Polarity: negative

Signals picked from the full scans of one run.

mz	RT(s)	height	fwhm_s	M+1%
137.007	375	3.5e1	5	-
520.330	376	2.0e1	3	-
127.873	376	1.6e1	4	-
573.276	376	9.1e0	4	-
100.931	376	8.8e0	6	-
172.829	377	2.5e1	7	-
170.831	377	2.0e1	6	-
572.241	377	1.2e1	3	-
115.923	379	1.4e1	5	-
162.838	380	1.3e1	6	-
561.324	380	1.1e1	3	-
206.972	380	1.0e1	7	-
633.271	381	6.1e0	5	-
640.107	381	4.9e1	7	-
179.105	381	2.0e1	5	-
642.108	381	1.1e1	5	-
101.939	381	8.1e0	7	-
183.015	382	1.2e1	6	-
138.869	382	6.6e0	5	-
352.850	382	6.1e0	5	-
125.877	382	2.0e1	5	-
179.109	383	1.7e1	3	-
182.860	383	8.1e0	4	-
174.826	384	1.5e1	6	-
100.930	384	1.3e1	4	-
103.917	385	1.2e1	3	-
145.928	385	9.1e0	4	-
217.863	385	6.1e0	4	-
170.831	385	2.5e1	9	-
125.874	386	2.6e1	7	-
163.868	386	9.1e0	4	-
146.942	387	1.4e1	13	-
136.871	387	6.1e0	5	-
127.868	388	1.8e1	10	-
851.331	388	1.0e1	3	-
623.190	389	3.7e1	5	-
100.928	389	1.4e1	4	-
623.200	389	3.1e1	7	-
478.118	390	5.0e1	9	-
563.343	390	1.0e1	8	-
563.334	391	9.1e0	7	-
125.879	391	2.1e1	3	-
157.871	391	8.1e0	2	-
168.838	392	2.1e1	8	-
134.991	392	6.1e0	6	-
100.933	392	1.3e1	5	-
145.928	393	1.3e1	10	-
606.348	393	8.1e0	6	-
225.114	394	7.1e0	3	-
102.950	394	2.9e1	7	-
172.834	394	1.9e1	7	-
821.302	394	1.0e1	6	-
102.946	395	2.1e1	5	-
471.183	395	1.6e1	5	-
479.106	395	7.1e0	5	-
114.933	395	8.3e0	7	-
159.861	395	6.1e0	3	-
173.872	397	1.2e1	5	-
183.010	397	1.1e1	4	-
122.896	397	8.1e0	5	-
162.837	398	1.5e1	7	-
146.938	398	1.2e1	4	-
821.313	398	8.1e0	5	-
134.898	398	7.5e0	5	-
160.844	399	1.9e1	9	-
100.930	399	1.4e1	6	-
561.320	399	9.7e0	4	-
851.329	399	8.1e0	5	-
490.120	400	2.1e1	3	-
197.806	400	1.1e1	5	-
172.831	400	2.4e1	6	-
146.933	400	1.1e1	6	-
506.114	401	3.4e1	7	-
162.841	401	1.9e1	6	-
445.136	401	1.2e1	4	-
162.982	401	9.8e0	8	-
168.834	401	2.3e1	6	-
471.178	401	1.1e1	2	-
125.872	402	2.2e1	4	-
127.869	402	1.6e1	6	-
141.868	402	8.9e0	5	-
101.939	402	7.4e0	3	-
112.984	402	7.1e0	3	-
217.873	402	7.1e0	4	-
102.948	402	2.6e1	11	-
168.838	403	2.1e1	21	-
534.074	403	1.1e1	3	-
164.843	404	6.7e0	5	-
178.868	404	8.1e0	5	-
118.995	404	6.4e0	9	-
125.875	405	2.2e1	3	-
115.921	405	1.9e1	15	-
159.868	405	9.1e0	6	-
136.902	405	8.1e0	7	-
117.930	406	1.3e1	6	-
162.842	407	2.3e1	8	-
183.019	407	1.2e1	5	-
103.917	407	1.0e1	8	-
206.968	407	7.8e0	8	-
170.833	407	3.3e1	13	-
